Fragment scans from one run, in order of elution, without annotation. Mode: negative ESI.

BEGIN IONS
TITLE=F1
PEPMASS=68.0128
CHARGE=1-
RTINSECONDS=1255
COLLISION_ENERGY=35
50.002 352
65.997 28
68.013 999
END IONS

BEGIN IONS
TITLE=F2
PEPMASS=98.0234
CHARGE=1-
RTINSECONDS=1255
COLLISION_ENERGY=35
66.009 29
70.029 30
80.013 21
80.070 15
98.024 999
END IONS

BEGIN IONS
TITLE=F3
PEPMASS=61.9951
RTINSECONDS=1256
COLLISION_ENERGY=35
60.992 7
61.987 999
61.995 443
END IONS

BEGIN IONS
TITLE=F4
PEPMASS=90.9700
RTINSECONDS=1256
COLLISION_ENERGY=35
50.002 74
59.966 13
64.018 11
65.013 10
66.957 10
69.880 7
69.952 8
74.990 104
90.970 999
END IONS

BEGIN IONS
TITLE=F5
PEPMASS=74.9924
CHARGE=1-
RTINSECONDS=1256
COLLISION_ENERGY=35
59.966 6
74.993 999
END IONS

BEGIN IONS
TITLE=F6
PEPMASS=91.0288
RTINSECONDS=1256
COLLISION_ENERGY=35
50.002 212
59.966 25
64.018 43
65.013 20
74.990 170
75.961 18
91.029 999
END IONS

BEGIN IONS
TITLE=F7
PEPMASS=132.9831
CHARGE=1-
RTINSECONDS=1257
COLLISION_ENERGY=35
64.018 6
65.013 46
67.029 12
68.024 11
74.993 91
81.044 8
82.040 17
91.029 42
92.024 12
92.032 14
93.000 50
105.045 12
106.040 38
115.021 6
132.983 999
END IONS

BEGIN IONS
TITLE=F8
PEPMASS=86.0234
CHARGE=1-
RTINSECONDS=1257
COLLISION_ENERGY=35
66.949 42
76.961 40
79.922 40
86.023 999
END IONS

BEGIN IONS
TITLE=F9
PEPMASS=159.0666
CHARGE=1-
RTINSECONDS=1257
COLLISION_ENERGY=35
65.013 578
65.997 74
66.009 61
67.029 41
74.993 740
76.990 161
77.013 43
78.918 892
81.045 32
89.013 104
90.009 105
90.970 92
91.029 137
92.966 57
93.053 150
106.040 999
116.024 64
118.040 324
118.941 55
119.048 207
132.019 78
132.056 612
132.983 64
133.040 44
133.051 38
140.965 61
144.043 109
159.067 705
END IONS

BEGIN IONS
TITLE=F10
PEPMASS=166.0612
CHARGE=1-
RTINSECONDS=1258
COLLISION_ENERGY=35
58.029 31
65.013 56
67.029 43
68.060 36
74.993 44
79.956 999
80.964 71
81.045 83
81.944 29
82.029 39
82.040 100
85.039 41
95.060 37
97.040 121
109.040 64
123.055 57
124.050 181
125.035 48
138.018 47
139.050 86
150.008 37
END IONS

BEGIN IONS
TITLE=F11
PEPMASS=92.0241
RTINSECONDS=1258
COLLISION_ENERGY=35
50.002 73
50.981 10
51.006 20
54.016 10
54.025 10
64.005 13
65.013 999
79.090 10
92.024 632
END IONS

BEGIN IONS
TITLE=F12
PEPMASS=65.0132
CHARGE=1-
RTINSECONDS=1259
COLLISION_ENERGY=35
64.005 26
64.969 5
65.013 999
END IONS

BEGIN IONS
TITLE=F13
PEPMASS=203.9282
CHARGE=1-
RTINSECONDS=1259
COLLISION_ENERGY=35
55.067 49
67.084 44
74.993 999
75.993 118
82.040 142
82.891 48
120.056 70
121.039 53
123.911 44
162.078 71
163.937 61
177.078 62
203.928 134
END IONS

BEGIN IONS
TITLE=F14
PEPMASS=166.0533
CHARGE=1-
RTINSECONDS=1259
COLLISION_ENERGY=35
51.987 13
58.029 17
60.980 15
63.954 15
65.013 21
65.997 27
67.029 35
74.993 28
79.956 467
80.964 30
81.045 61
82.040 56
90.925 16
97.039 62
109.039 28
119.838 15
123.055 29
124.051 117
124.977 15
125.035 21
139.050 38
148.051 22
150.008 27
166.054 999
END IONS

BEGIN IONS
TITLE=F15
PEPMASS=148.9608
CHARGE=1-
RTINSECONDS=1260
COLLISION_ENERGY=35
60.009 6
65.013 10
65.997 10
72.939 7
74.993 541
75.993 12
79.890 6
81.045 10
90.932 6
106.040 32
107.024 7
121.051 8
122.024 6
122.035 7
148.961 999
END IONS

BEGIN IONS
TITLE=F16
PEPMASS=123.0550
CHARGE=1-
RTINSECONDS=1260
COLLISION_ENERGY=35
56.995 55
58.029 186
64.018 123
65.013 123
66.009 44
79.029 52
79.088 36
80.032 46
81.045 870
82.029 255
82.040 55
82.909 39
82.969 34
95.013 75
95.024 54
95.060 76
96.044 74
117.873 35
123.055 999
END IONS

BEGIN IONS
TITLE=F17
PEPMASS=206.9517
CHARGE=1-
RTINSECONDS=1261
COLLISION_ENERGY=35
74.993 22
132.983 67
140.964 6
148.961 7
188.941 7
206.952 999
END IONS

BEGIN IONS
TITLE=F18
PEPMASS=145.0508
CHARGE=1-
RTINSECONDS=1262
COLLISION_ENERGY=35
64.018 52
65.013 72
65.997 24
66.924 31
77.013 93
86.021 26
91.029 41
101.059 29
118.040 999
119.024 37
119.035 25
145.051 477
END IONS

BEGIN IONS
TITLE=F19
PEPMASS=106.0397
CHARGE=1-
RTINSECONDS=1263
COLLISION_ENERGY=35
64.018 109
65.013 139
79.029 7
106.040 999
END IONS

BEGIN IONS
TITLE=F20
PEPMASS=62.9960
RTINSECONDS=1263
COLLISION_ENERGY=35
62.996 999
END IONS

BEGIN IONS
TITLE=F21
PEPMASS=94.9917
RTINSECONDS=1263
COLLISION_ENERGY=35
58.971 14
68.013 17
76.969 752
78.918 11
94.992 999
END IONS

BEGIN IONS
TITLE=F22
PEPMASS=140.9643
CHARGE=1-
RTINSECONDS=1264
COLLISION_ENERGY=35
63.961 72
74.993 999
75.993 28
93.034 12
99.055 19
114.009 28
140.965 20
END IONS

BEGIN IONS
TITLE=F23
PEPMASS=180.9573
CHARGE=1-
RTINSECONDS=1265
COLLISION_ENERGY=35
74.993 999
75.993 28
82.040 25
140.964 443
154.040 21
158.975 131
180.957 43
END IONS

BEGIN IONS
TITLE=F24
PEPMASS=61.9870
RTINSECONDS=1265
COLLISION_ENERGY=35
60.992 8
61.987 999
61.995 434
END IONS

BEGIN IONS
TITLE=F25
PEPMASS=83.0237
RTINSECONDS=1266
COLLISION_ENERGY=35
56.000 6
65.013 23
65.997 8
68.000 8
83.024 999
END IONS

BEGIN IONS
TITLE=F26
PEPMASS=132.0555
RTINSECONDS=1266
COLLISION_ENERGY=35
50.002 54
50.011 17
57.054 18
58.029 35
64.018 62
65.013 140
67.029 730
72.902 20
74.993 94
77.013 39
81.045 188
90.034 24
91.029 999
93.000 28
105.019 22
105.045 325
106.040 22
132.056 907
END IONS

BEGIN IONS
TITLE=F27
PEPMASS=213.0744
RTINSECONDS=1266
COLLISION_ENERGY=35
63.961 98
64.969 200
65.968 14
66.965 9
92.049 29
93.053 36
136.043 25
137.046 18
141.001 39
142.004 44
146.097 9
147.100 79
148.112 15
149.115 120
156.011 16
157.015 24
213.078 999
END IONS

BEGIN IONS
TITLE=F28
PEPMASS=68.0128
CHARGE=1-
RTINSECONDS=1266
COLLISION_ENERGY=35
50.002 349
65.997 31
68.013 999
END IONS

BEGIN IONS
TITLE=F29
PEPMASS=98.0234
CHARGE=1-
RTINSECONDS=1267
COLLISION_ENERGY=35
66.009 26
70.029 34
80.024 26
98.024 999
END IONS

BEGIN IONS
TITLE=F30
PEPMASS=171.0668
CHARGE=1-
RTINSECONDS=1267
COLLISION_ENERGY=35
65.013 61
65.997 17
66.008 12
67.029 21
74.993 529
81.045 23
90.970 183
91.029 35
94.979 17
105.044 24
106.040 23
108.056 13
118.040 11
119.024 52
130.040 22
131.035 17
132.056 112
132.983 999
133.984 29
134.988 13
145.051 14
146.035 91
146.071 31
154.948 66
154.959 490
END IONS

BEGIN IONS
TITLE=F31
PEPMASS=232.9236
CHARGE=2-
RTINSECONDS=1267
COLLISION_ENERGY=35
55.911 57
72.485 58
73.319 56
74.993 635
75.994 86
148.961 69
150.958 89
161.232 59
182.773 60
192.942 68
192.972 790
199.938 139
200.438 58
206.952 178
210.973 147
219.906 117
219.934 351
232.924 498
245.914 94
249.185 63
250.964 999
254.929 60
258.944 397
276.943 246
297.360 66
338.896 235
349.421 58
413.890 56
END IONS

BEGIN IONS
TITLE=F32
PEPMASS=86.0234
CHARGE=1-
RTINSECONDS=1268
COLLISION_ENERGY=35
53.939 38
86.023 999
END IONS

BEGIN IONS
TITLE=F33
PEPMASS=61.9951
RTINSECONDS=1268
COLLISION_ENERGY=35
60.992 6
61.987 999
61.995 420
END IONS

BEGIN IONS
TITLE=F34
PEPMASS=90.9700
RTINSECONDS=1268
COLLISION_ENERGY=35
50.002 93
52.934 7
57.068 8
64.018 21
66.949 8
74.990 107
90.970 999
END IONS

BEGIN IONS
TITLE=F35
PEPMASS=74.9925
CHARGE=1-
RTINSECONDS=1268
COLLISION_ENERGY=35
59.966 7
74.993 999
END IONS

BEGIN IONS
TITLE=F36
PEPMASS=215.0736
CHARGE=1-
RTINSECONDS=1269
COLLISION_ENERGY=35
64.969 8
65.957 110
66.965 223
74.993 29
92.049 24
93.053 40
94.037 5
132.983 24
138.039 28
139.041 20
142.996 30
144.000 51
144.008 45
147.100 80
148.961 228
149.116 126
149.962 10
158.007 16
159.011 27
171.020 8
172.003 7
174.940 56
188.954 24
192.951 39
215.074 999
END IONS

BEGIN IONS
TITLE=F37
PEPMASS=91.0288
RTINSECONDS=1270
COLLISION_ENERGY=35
50.002 265
59.891 13
59.966 26
62.070 14
64.005 18
64.018 40
65.013 27
74.990 237
91.029 999
END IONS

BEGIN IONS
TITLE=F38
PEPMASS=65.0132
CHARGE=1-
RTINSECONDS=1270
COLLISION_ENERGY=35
64.005 26
64.969 5
65.013 999
END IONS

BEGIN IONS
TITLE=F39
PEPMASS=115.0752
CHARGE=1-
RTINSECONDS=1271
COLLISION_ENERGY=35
59.013 73
64.018 44
71.013 86
71.049 155
73.039 334
74.993 503
98.987 40
105.987 54
115.075 999
END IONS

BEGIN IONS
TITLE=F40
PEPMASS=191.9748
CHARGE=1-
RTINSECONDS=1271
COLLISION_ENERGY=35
54.990 11
58.931 8
60.986 8
72.888 9
74.993 17
76.990 8
78.890 9
82.040 10
94.992 14
123.055 13
127.855 8
132.984 12
133.984 18
152.983 15
168.960 9
191.975 999
END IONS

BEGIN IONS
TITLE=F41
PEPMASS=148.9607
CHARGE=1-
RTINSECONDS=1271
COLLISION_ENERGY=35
62.982 6
65.013 15
65.997 9
70.088 7
74.993 579
75.993 11
84.882 6
90.970 14
106.040 37
108.055 8
121.051 11
122.024 9
148.961 999
END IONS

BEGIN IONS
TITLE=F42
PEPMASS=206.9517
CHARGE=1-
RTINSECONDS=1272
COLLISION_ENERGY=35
74.993 23
132.983 73
148.961 7
206.952 999
END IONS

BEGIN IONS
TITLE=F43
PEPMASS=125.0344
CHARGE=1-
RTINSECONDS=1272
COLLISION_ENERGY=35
58.029 375
65.997 268
67.029 896
79.093 188
80.103 157
82.029 206
110.048 177
125.034 999
END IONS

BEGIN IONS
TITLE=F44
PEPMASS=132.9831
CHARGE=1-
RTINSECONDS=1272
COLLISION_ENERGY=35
64.018 9
65.013 43
67.029 16
68.032 9
74.990 12
74.993 83
81.045 5
82.040 15
91.029 55
92.024 10
92.032 12
93.000 50
105.045 10
106.040 55
132.983 999
END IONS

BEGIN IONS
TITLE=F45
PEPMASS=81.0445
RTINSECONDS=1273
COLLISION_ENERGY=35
63.903 7
64.018 48
65.013 155
66.944 7
81.045 999
END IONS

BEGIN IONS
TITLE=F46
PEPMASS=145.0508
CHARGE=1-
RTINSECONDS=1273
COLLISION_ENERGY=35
57.976 21
64.018 49
65.013 67
77.013 130
86.879 25
99.885 22
104.024 53
105.032 29
118.040 999
145.051 454
END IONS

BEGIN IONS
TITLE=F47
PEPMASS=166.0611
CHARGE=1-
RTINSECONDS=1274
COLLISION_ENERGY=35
65.013 76
65.997 66
67.029 36
79.956 999
80.964 87
81.045 126
82.029 61
82.040 171
97.040 161
102.943 32
109.040 51
121.108 33
122.031 30
123.055 45
124.051 223
124.087 39
125.034 53
139.050 62
150.009 66
END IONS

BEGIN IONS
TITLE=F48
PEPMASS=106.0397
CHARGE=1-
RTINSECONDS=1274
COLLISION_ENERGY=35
64.018 95
65.013 142
79.029 9
106.040 999
END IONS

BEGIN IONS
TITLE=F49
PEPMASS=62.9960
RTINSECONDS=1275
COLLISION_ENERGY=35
62.996 999
END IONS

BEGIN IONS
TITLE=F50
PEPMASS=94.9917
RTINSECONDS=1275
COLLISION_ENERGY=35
58.971 17
68.013 14
76.969 764
94.992 999
END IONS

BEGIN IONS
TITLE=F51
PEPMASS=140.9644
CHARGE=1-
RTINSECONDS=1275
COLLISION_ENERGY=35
63.961 60
74.993 999
75.993 11
93.034 11
99.055 29
114.009 17
140.965 19
END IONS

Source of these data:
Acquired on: Q Exactive
Method: HILIC negative mode DDA
Latitude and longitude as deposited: 48.15 N, 123.01 W
Dose: 90 nM
Treatment: 13C7,15N-labelled homarine
Time: 6 hours
Setting: Puget Sound seawater, 8 m depth, summer
Material: marine particulate matter on filter
Project: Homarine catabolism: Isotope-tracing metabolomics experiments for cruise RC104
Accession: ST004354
